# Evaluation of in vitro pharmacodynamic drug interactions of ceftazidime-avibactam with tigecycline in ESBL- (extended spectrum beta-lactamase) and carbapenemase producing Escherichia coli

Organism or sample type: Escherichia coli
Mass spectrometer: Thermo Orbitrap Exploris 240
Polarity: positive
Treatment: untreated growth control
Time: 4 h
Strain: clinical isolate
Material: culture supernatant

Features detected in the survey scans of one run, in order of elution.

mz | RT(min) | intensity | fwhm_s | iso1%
120.0805 | 4.08 | 2.5e6 | 6 | -
738.4744 | 4.10 | 2.8e6 | 17 | 39
348.1947 | 4.12 | 1.2e6 | 13 | -
576.3406 | 4.12 | 1.1e6 | 20 | 41
512.3342 | 4.12 | 6.4e5 | 20 | -
431.2287 | 4.12 | 5.7e5 | 16 | -
127.1227 | 4.12 | 5.7e5 | 8 | -
327.2102 | 4.13 | 3.4e6 | 40 | -
411.2597 | 4.13 | 7.5e5 | 30 | -
230.1651 | 4.13 | 6.9e5 | 6 | -
339.1658 | 4.15 | 3.1e6 | 17 | 17
752.5093 | 4.15 | 6.7e5 | 9 | -
392.1924 | 4.15 | 6.3e5 | 8 | -
244.1916 | 4.15 | 5.1e5 | 6 | -
120.0805 | 4.18 | 3.4e6 | 6 | -
578.3206 | 4.18 | 9.7e5 | 44 | -
751.5058 | 4.19 | 1.5e6 | 11 | -
229.1987 | 4.19 | 1.2e6 | 8 | -
100.0755 | 4.19 | 1.0e6 | 47 | -
429.2701 | 4.19 | 6.5e5 | 23 | -
70.0637 | 4.21 | 6.6e6 | 6 | 10
229.1680 | 4.21 | 1.3e6 | 5 | -
635.4114 | 4.22 | 4.8e6 | 16 | 33
333.3340 | 4.22 | 1.3e6 | 15 | -
656.3644 | 4.22 | 1.0e6 | 16 | 33
554.3538 | 4.22 | 8.7e5 | 27 | -
267.1101 | 4.22 | 8.5e5 | 22 | -
229.1793 | 4.22 | 7.6e5 | 21 | -
229.1275 | 4.22 | 7.5e5 | 10 | -
229.1825 | 4.22 | 6.4e5 | 13 | -
570.3487 | 4.22 | 6.3e5 | 9 | -
84.0804 | 4.22 | 5.2e5 | 4 | -
74.0711 | 4.24 | 2.9e6 | 5 | -
229.1080 | 4.24 | 2.3e6 | 5 | -
583.3916 | 4.25 | 1.3e6 | 8 | -
228.4162 | 4.25 | 1.1e6 | 22 | -
244.1919 | 4.25 | 6.2e5 | 20 | -
233.1490 | 4.25 | 5.8e5 | 10 | -
120.0806 | 4.27 | 5.5e6 | 6 | -
229.1996 | 4.27 | 2.1e6 | 6 | -
432.1889 | 4.27 | 1.2e6 | 17 | -
414.2341 | 4.29 | 5.5e5 | 39 | -
229.1640 | 4.30 | 5.1e6 | 23 | -
183.1489 | 4.30 | 1.9e6 | 25 | -
74.0711 | 4.32 | 6.0e6 | 7 | -
229.2015 | 4.32 | 3.4e6 | 19 | 16
229.1421 | 4.32 | 2.0e6 | 17 | 25
587.3863 | 4.32 | 1.5e6 | 8 | 27
467.2970 | 4.32 | 1.1e6 | 9 | -
543.3602 | 4.32 | 9.6e5 | 8 | -
265.1451 | 4.32 | 7.1e5 | 28 | -
416.2150 | 4.33 | 1.1e6 | 16 | -
251.1363 | 4.35 | 2.4e6 | 18 | -
361.1946 | 4.35 | 2.3e6 | 44 | -
669.3956 | 4.35 | 9.2e5 | 11 | 47
561.2994 | 4.35 | 7.5e5 | 17 | 38
558.3124 | 4.35 | 7.5e5 | 11 | -
539.3178 | 4.36 | 6.1e6 | 24 | -
457.3014 | 4.36 | 4.0e6 | 23 | 23
743.4726 | 4.36 | 8.3e5 | 15 | -
607.3803 | 4.36 | 7.6e5 | 13 | -
531.3572 | 4.36 | 5.3e5 | 13 | -
229.1661 | 4.38 | 2.8e6 | 15 | -
611.3747 | 4.38 | 7.1e5 | 21 | -
230.1477 | 4.38 | 6.0e5 | 8 | -
229.1061 | 4.39 | 3.4e6 | 16 | -
620.3639 | 4.39 | 7.6e5 | 19 | -
133.1054 | 4.41 | 5.6e6 | 6 | -
742.4692 | 4.41 | 1.9e6 | 18 | -
536.3046 | 4.41 | 1.1e6 | 19 | -
229.2476 | 4.41 | 8.7e5 | 22 | -
231.1544 | 4.41 | 8.0e5 | 24 | -
540.3215 | 4.42 | 1.8e6 | 19 | -
212.0739 | 4.42 | 1.6e6 | 18 | -
552.2785 | 4.42 | 1.0e6 | 19 | -
346.2331 | 4.42 | 8.3e5 | 12 | -
714.4742 | 4.42 | 6.3e5 | 13 | -
698.4432 | 4.44 | 2.5e6 | 16 | 45
334.1791 | 4.44 | 1.3e6 | 12 | -
181.0969 | 4.44 | 1.2e6 | 14 | -
562.3255 | 4.44 | 8.7e5 | 13 | -
508.2523 | 4.44 | 8.5e5 | 17 | -
229.1356 | 4.45 | 1.3e6 | 9 | -
229.1992 | 4.45 | 1.2e6 | 10 | -
242.1771 | 4.45 | 9.2e5 | 7 | -
244.1928 | 4.45 | 8.4e5 | 11 | -
492.2785 | 4.45 | 6.5e5 | 19 | -
543.3855 | 4.45 | 5.6e5 | 24 | -
633.3953 | 4.45 | 5.1e5 | 10 | -
72.0806 | 4.47 | 2.2e6 | 4 | -
358.2081 | 4.47 | 1.4e6 | 12 | -
516.3284 | 4.47 | 9.8e5 | 19 | -
132.0982 | 4.47 | 9.3e5 | 14 | -
228.4189 | 4.47 | 6.8e5 | 7 | -
344.2539 | 4.47 | 5.8e5 | 38 | -
71.0683 | 4.47 | 5.6e5 | 11 | -
756.5040 | 4.47 | 5.5e5 | 8 | -
132.1037 | 4.50 | 4.0e6 | 6 | -
243.1830 | 4.50 | 1.4e6 | 14 | -
701.4426 | 4.50 | 8.2e5 | 24 | -
225.1597 | 4.52 | 3.2e6 | 16 | 19
417.2162 | 4.52 | 2.2e6 | 19 | 21
158.0962 | 4.52 | 1.7e6 | 8 | 18
711.4749 | 4.52 | 1.6e6 | 10 | 50
755.5006 | 4.52 | 1.1e6 | 15 | -
297.1553 | 4.52 | 7.2e5 | 8 | -
657.4170 | 4.52 | 6.0e5 | 4 | -
221.0918 | 4.53 | 1.4e6 | 15 | -
591.3521 | 4.53 | 6.9e5 | 20 | -
201.1232 | 4.55 | 3.6e6 | 15 | 12
173.1282 | 4.55 | 3.5e6 | 13 | -
214.0862 | 4.55 | 1.9e6 | 10 | 22
72.0806 | 4.55 | 1.9e6 | 6 | -
328.2227 | 4.55 | 1.5e6 | 4 | -
270.1922 | 4.55 | 1.1e6 | 5 | -
544.3696 | 4.55 | 9.4e5 | 7 | -
342.2380 | 4.55 | 7.8e5 | 7 | -
473.2963 | 4.56 | 3.9e6 | 19 | 24
559.3801 | 4.56 | 1.1e6 | 14 | -
302.2070 | 4.58 | 1.9e6 | 13 | -
530.3540 | 4.58 | 1.9e6 | 34 | -
663.4275 | 4.58 | 1.6e6 | 14 | 47
433.2439 | 4.58 | 1.1e6 | 14 | 35
627.3784 | 4.58 | 6.8e5 | 11 | -
505.2761 | 4.58 | 6.4e5 | 11 | -
685.4089 | 4.58 | 5.4e5 | 19 | -
287.1710 | 4.59 | 2.1e6 | 20 | 19
264.1355 | 4.59 | 1.0e6 | 6 | -
297.1262 | 4.59 | 5.5e5 | 15 | -
423.2597 | 4.61 | 3.8e6 | 25 | 30
392.2175 | 4.61 | 2.3e6 | 20 | 25
103.0541 | 4.61 | 1.7e6 | 6 | -
732.4275 | 4.62 | 8.8e5 | 11 | -
130.0973 | 4.62 | 8.5e5 | 8 | -
278.1383 | 4.62 | 5.2e5 | 11 | -
311.1022 | 4.64 | 6.1e6 | 9 | -
626.3748 | 4.64 | 2.2e6 | 11 | -
564.3382 | 4.64 | 1.5e6 | 10 | -
136.0755 | 4.64 | 1.3e6 | 7 | -
132.0991 | 4.64 | 1.1e6 | 6 | -
207.0874 | 4.64 | 1.0e6 | 18 | -
65.7850 | 4.64 | 9.4e5 | 7 | -
296.1620 | 4.64 | 8.8e5 | 11 | -
523.3118 | 4.66 | 3.4e6 | 10 | 32
72.0806 | 4.66 | 2.2e6 | 14 | -
589.3220 | 4.66 | 1.6e6 | 7 | 30
333.1205 | 4.66 | 9.3e5 | 9 | -
334.2235 | 4.66 | 7.1e5 | 19 | -
654.3483 | 4.66 | 6.6e5 | 6 | -
305.1603 | 4.66 | 5.5e5 | 7 | -
86.0980 | 4.66 | 5.5e5 | 6 | -
209.1282 | 4.66 | 5.1e5 | 29 | -
546.3488 | 4.67 | 2.3e6 | 39 | 28
666.3332 | 4.67 | 7.3e5 | 11 | -
166.0948 | 4.67 | 7.0e5 | 6 | -
566.2714 | 4.67 | 6.5e5 | 8 | -
187.1439 | 4.69 | 3.4e6 | 12 | 12
557.2961 | 4.69 | 2.2e6 | 9 | 34
312.1055 | 4.69 | 1.1e6 | 8 | -
150.0628 | 4.69 | 6.7e5 | 11 | -
354.2131 | 4.69 | 6.3e5 | 10 | -
673.3905 | 4.69 | 5.2e5 | 10 | -
166.0916 | 4.70 | 3.2e6 | 10 | -
600.3228 | 4.70 | 1.3e6 | 27 | -
612.3049 | 4.70 | 9.2e5 | 27 | -
317.1468 | 4.70 | 7.5e5 | 10 | -
443.2494 | 4.70 | 6.6e5 | 14 | -
354.1994 | 4.72 | 4.1e6 | 16 | 16
537.2545 | 4.72 | 2.1e6 | 19 | -
542.3538 | 4.72 | 1.2e6 | 20 | 31
523.2388 | 4.72 | 1.1e6 | 11 | -
557.3647 | 4.72 | 6.5e5 | 14 | -
264.1321 | 4.72 | 5.3e5 | 6 | -
370.1734 | 4.73 | 5.1e6 | 17 | 20
166.0813 | 4.73 | 4.6e6 | 13 | -
492.2890 | 4.73 | 1.3e6 | 15 | -
107.0489 | 4.73 | 1.1e6 | 15 | -
166.0757 | 4.73 | 7.8e5 | 13 | -
118.0649 | 4.73 | 6.6e5 | 14 | -
565.3413 | 4.73 | 6.2e5 | 13 | -
166.0905 | 4.75 | 4.7e6 | 15 | -
288.1483 | 4.75 | 2.8e6 | 10 | -
120.0833 | 4.75 | 1.2e6 | 12 | -
471.2917 | 4.75 | 8.5e5 | 16 | -
468.2808 | 4.75 | 7.8e5 | 15 | -
355.2334 | 4.75 | 7.2e5 | 20 | -
287.1790 | 4.75 | 6.9e5 | 9 | -
586.3069 | 4.75 | 6.1e5 | 15 | -
103.0540 | 4.77 | 4.3e6 | 14 | 8
314.2070 | 4.77 | 2.6e6 | 29 | 19
178.0860 | 4.77 | 1.3e6 | 8 | -
581.3362 | 4.77 | 6.8e5 | 20 | -
203.1387 | 4.77 | 6.2e5 | 19 | -
233.1493 | 4.77 | 5.3e5 | 18 | -
491.2856 | 4.78 | 4.8e6 | 17 | -
131.0489 | 4.78 | 3.5e6 | 14 | 15
126.1007 | 4.78 | 2.7e6 | 16 | -
65.7851 | 4.78 | 2.2e6 | 16 | -
190.0860 | 4.78 | 2.0e6 | 14 | -
132.0982 | 4.78 | 2.0e6 | 16 | -
387.0843 | 4.78 | 8.2e5 | 9 | -
171.1028 | 4.78 | 7.6e5 | 11 | -
132.1214 | 4.78 | 6.9e5 | 33 | -
121.0776 | 4.78 | 6.4e5 | 12 | -
635.3104 | 4.78 | 5.8e5 | 13 | -
525.2698 | 4.80 | 6.5e6 | 14 | -
264.1359 | 4.80 | 5.2e6 | 12 | -
167.0832 | 4.80 | 2.4e6 | 15 | -
266.1460 | 4.80 | 1.3e6 | 8 | -
192.1017 | 4.80 | 8.6e5 | 17 | -
547.2517 | 4.80 | 5.6e5 | 12 | -
263.1478 | 4.81 | 6.6e6 | 17 | -
576.3380 | 4.81 | 2.0e6 | 19 | -
509.2385 | 4.81 | 1.5e6 | 10 | -
166.0576 | 4.81 | 1.2e6 | 12 | -
120.0842 | 4.81 | 1.1e6 | 5 | -
263.1193 | 4.81 | 1.0e6 | 12 | -
538.2577 | 4.81 | 9.6e5 | 7 | -
452.2495 | 4.81 | 5.3e5 | 17 | -
166.0798 | 4.83 | 1.7e6 | 11 | -
263.1583 | 4.83 | 1.4e6 | 7 | -
132.0958 | 4.83 | 1.2e6 | 19 | -
304.1881 | 4.83 | 1.1e6 | 11 | -
481.2649 | 4.83 | 9.9e5 | 10 | -
166.0965 | 4.83 | 7.8e5 | 11 | -
285.1205 | 4.84 | 3.5e6 | 15 | 21
263.1213 | 4.84 | 1.5e6 | 9 | -
229.1489 | 4.84 | 1.3e6 | 6 | -
166.1157 | 4.84 | 1.2e6 | 13 | -
313.1946 | 4.84 | 6.2e5 | 12 | -
263.1300 | 4.86 | 6.3e6 | 16 | 9
247.1073 | 4.86 | 5.5e6 | 15 | 18
301.0944 | 4.86 | 4.4e6 | 13 | -
305.1734 | 4.86 | 3.3e6 | 9 | -
610.3546 | 4.86 | 2.7e6 | 16 | -
526.2734 | 4.86 | 1.9e6 | 14 | -
263.1981 | 4.86 | 1.9e6 | 15 | -
228.4167 | 4.86 | 1.6e6 | 18 | -
214.0859 | 4.86 | 1.2e6 | 12 | -
267.1101 | 4.86 | 9.0e5 | 9 | -
603.3127 | 4.86 | 6.1e5 | 15 | -
132.0979 | 4.87 | 3.7e6 | 6 | -
158.0962 | 4.87 | 1.5e6 | 9 | -
632.3363 | 4.87 | 5.8e5 | 9 | -
588.2896 | 4.87 | 5.8e5 | 7 | -
516.3382 | 4.89 | 2.2e6 | 16 | 40
310.1732 | 4.89 | 1.4e6 | 13 | -
304.1665 | 4.89 | 1.2e6 | 7 | -
634.3069 | 4.89 | 1.0e6 | 25 | -
245.1281 | 4.89 | 7.9e5 | 13 | -
648.3100 | 4.89 | 7.5e5 | 16 | -
352.1628 | 4.89 | 6.1e5 | 19 | -
550.3226 | 4.91 | 6.3e6 | 14 | 33
611.3577 | 4.91 | 9.3e5 | 18 | -
577.3414 | 4.91 | 7.1e5 | 16 | -
302.0976 | 4.91 | 6.3e5 | 12 | -
60.0442 | 4.91 | 6.0e5 | 6 | -
604.2630 | 4.91 | 5.9e5 | 7 | -
157.0969 | 4.91 | 5.5e5 | 13 | -
72.0806 | 4.92 | 1.6e6 | 6 | -
540.2897 | 4.92 | 5.5e5 | 11 | -
556.2634 | 4.92 | 5.2e5 | 6 | -
288.1913 | 4.94 | 5.0e6 | 14 | 17
257.1738 | 4.95 | 3.9e6 | 9 | 12
408.2124 | 4.95 | 2.7e6 | 14 | 24
326.1471 | 4.95 | 2.3e6 | 12 | -
132.1221 | 4.95 | 1.9e6 | 12 | -
171.1125 | 4.95 | 9.9e5 | 16 | -
132.1074 | 4.97 | 1.3e6 | 11 | -
440.2135 | 4.97 | 9.3e5 | 19 | -
373.2554 | 4.97 | 6.6e5 | 8 | -
64.0445 | 4.97 | 5.9e5 | 6 | -
489.2549 | 4.97 | 5.7e5 | 7 | -
503.2704 | 4.98 | 3.2e6 | 15 | 30
291.1334 | 4.98 | 1.6e6 | 8 | -
197.1282 | 4.98 | 1.6e6 | 11 | -
626.3975 | 4.98 | 1.5e6 | 7 | -
670.3429 | 4.98 | 6.4e5 | 16 | -
133.0987 | 5.00 | 3.0e6 | 17 | -
334.1755 | 5.00 | 2.2e6 | 24 | 23
256.1691 | 5.00 | 1.9e6 | 7 | -
87.0933 | 5.00 | 1.3e6 | 12 | -
447.2021 | 5.00 | 1.2e6 | 7 | -
143.1177 | 5.00 | 6.7e5 | 17 | -
547.3263 | 5.00 | 6.1e5 | 8 | -
319.1156 | 5.00 | 5.8e5 | 13 | -
388.1973 | 5.00 | 5.7e5 | 7 | -
200.1642 | 5.00 | 5.4e5 | 16 | -
380.2176 | 5.01 | 2.9e6 | 10 | 26
492.2123 | 5.01 | 2.2e6 | 7 | 32
145.1333 | 5.01 | 1.2e6 | 7 | -
371.2648 | 5.01 | 1.0e6 | 9 | -
563.3539 | 5.01 | 7.3e5 | 7 | -
367.1049 | 5.01 | 7.3e5 | 12 | -
557.2959 | 5.01 | 6.6e5 | 7 | -
186.1123 | 5.01 | 6.0e5 | 12 | -
132.1055 | 5.03 | 6.0e6 | 8 | -
254.1679 | 5.03 | 2.6e6 | 12 | -
132.1228 | 5.03 | 2.3e6 | 13 | -
336.1914 | 5.03 | 2.1e6 | 11 | 19
254.1497 | 5.03 | 1.0e6 | 15 | -
374.1471 | 5.03 | 9.6e5 | 7 | -
642.3488 | 5.03 | 8.9e5 | 6 | -
63.5405 | 5.03 | 7.3e5 | 5 | -
316.1862 | 5.03 | 6.9e5 | 35 | -
727.3536 | 5.03 | 5.8e5 | 6 | -
316.2225 | 5.03 | 5.6e5 | 28 | -
351.1309 | 5.03 | 5.2e5 | 5 | -
72.0806 | 5.04 | 2.1e6 | 9 | -
591.2803 | 5.04 | 1.3e6 | 8 | 50
293.1605 | 5.04 | 1.1e6 | 11 | -
636.3592 | 5.04 | 6.3e5 | 17 | -
255.1582 | 5.06 | 5.7e6 | 11 | 13
633.3594 | 5.06 | 2.9e6 | 11 | 33
409.1842 | 5.06 | 2.1e6 | 18 | -
580.3330 | 5.06 | 1.8e6 | 32 | -
598.3225 | 5.06 | 1.3e6 | 11 | 36
725.3384 | 5.06 | 1.2e6 | 7 | 31
599.3751 | 5.06 | 1.0e6 | 13 | 49
63.5406 | 5.06 | 8.1e5 | 7 | -
158.1173 | 5.06 | 7.1e5 | 58 | -
414.2341 | 5.06 | 6.7e5 | 21 | -
734.3162 | 5.06 | 6.5e5 | 7 | -
427.2548 | 5.06 | 5.5e5 | 7 | -
195.1126 | 5.08 | 2.6e6 | 14 | 16
624.3816 | 5.08 | 2.5e6 | 7 | 37
393.2104 | 5.08 | 1.1e6 | 19 | -
582.2947 | 5.08 | 8.6e5 | 15 | -
254.1721 | 5.09 | 1.0e6 | 9 | -
160.1078 | 5.09 | 9.9e5 | 14 | -
330.2019 | 5.09 | 7.8e5 | 20 | -
664.4133 | 5.09 | 5.2e5 | 10 | -
230.1860 | 5.11 | 1.8e6 | 8 | -
281.0985 | 5.11 | 8.2e5 | 11 | -
302.2070 | 5.14 | 1.5e6 | 11 | -
390.1689 | 5.14 | 1.4e6 | 11 | -
372.1761 | 5.14 | 1.3e6 | 24 | 23
106.0497 | 5.14 | 6.7e5 | 18 | -
70.0650 | 5.15 | 3.1e6 | 8 | -
428.2498 | 5.15 | 1.3e6 | 17 | 23
397.2553 | 5.15 | 1.3e6 | 8 | 23
321.1554 | 5.15 | 9.1e5 | 24 | -
630.3630 | 5.17 | 5.7e5 | 6 | -
371.2396 | 5.18 | 3.2e6 | 11 | 19
69.0697 | 5.18 | 2.3e6 | 7 | -
458.2280 | 5.18 | 9.2e5 | 8 | 42
74.0599 | 5.18 | 6.9e5 | 65 | -
577.3694 | 5.18 | 6.0e5 | 6 | -
118.0861 | 5.20 | 3.7e6 | 11 | -
181.0969 | 5.20 | 1.1e6 | 12 | -
276.1591 | 5.20 | 1.0e6 | 7 | -
117.1020 | 5.20 | 8.3e5 | 8 | -
708.4275 | 5.20 | 7.8e5 | 18 | 45
322.1755 | 5.20 | 6.2e5 | 13 | -
646.3909 | 5.22 | 1.4e6 | 10 | 45
440.2497 | 5.22 | 1.2e6 | 15 | -
240.1452 | 5.23 | 3.1e6 | 8 | 12
277.1675 | 5.23 | 1.1e6 | 8 | 20
243.1159 | 5.23 | 5.5e5 | 15 | -
607.3799 | 5.23 | 5.2e5 | 8 | 33
259.1438 | 5.25 | 1.8e6 | 8 | -
649.3905 | 5.25 | 9.7e5 | 10 | 39
625.3367 | 5.25 | 9.0e5 | 8 | 43
579.2983 | 5.25 | 8.6e5 | 7 | 25
358.1192 | 5.26 | 4.2e6 | 9 | 16
686.4221 | 5.26 | 3.0e6 | 7 | 37
245.1315 | 5.26 | 2.0e6 | 9 | 14
433.2416 | 5.26 | 1.1e6 | 21 | 21
635.3748 | 5.26 | 6.8e5 | 8 | 42
593.3646 | 5.28 | 4.2e6 | 9 | 30
449.2155 | 5.28 | 2.3e6 | 20 | 22
342.1453 | 5.28 | 2.1e6 | 8 | 22
548.3104 | 5.28 | 1.7e6 | 7 | 21
120.0653 | 5.28 | 1.7e6 | 114 | -
639.3194 | 5.28 | 9.0e5 | 7 | 29
481.2650 | 5.29 | 4.2e6 | 7 | 29
144.1017 | 5.29 | 2.3e6 | 13 | 7
217.1367 | 5.29 | 2.3e6 | 9 | 13
525.3024 | 5.29 | 2.1e6 | 17 | 25
547.3264 | 5.29 | 2.0e6 | 7 | 23
534.2948 | 5.29 | 1.6e6 | 7 | 43
366.2020 | 5.29 | 1.4e6 | 13 | -
256.0965 | 5.29 | 1.3e6 | 9 | -
545.3105 | 5.29 | 6.6e5 | 8 | 35
664.4013 | 5.29 | 6.2e5 | 17 | -
69.0697 | 5.31 | 4.2e6 | 7 | -
227.1388 | 5.31 | 1.3e6 | 27 | -
215.1424 | 5.31 | 1.3e6 | 4 | -
84.0806 | 5.31 | 1.1e6 | 9 | -
637.3577 | 5.31 | 1.0e6 | 8 | 40
562.2896 | 5.31 | 6.9e5 | 12 | -
122.0811 | 5.32 | 6.6e6 | 5 | -
382.2445 | 5.34 | 4.0e6 | 18 | 26
213.1232 | 5.34 | 2.9e6 | 20 | 10
625.3909 | 5.34 | 1.1e6 | 11 | -
293.1128 | 5.34 | 1.1e6 | 8 | -
513.2811 | 5.36 | 5.8e5 | 8 | -
171.1490 | 5.36 | 5.5e5 | 10 | -
72.0806 | 5.37 | 4.2e6 | 9 | 5
132.0980 | 5.37 | 2.3e6 | 4 | -
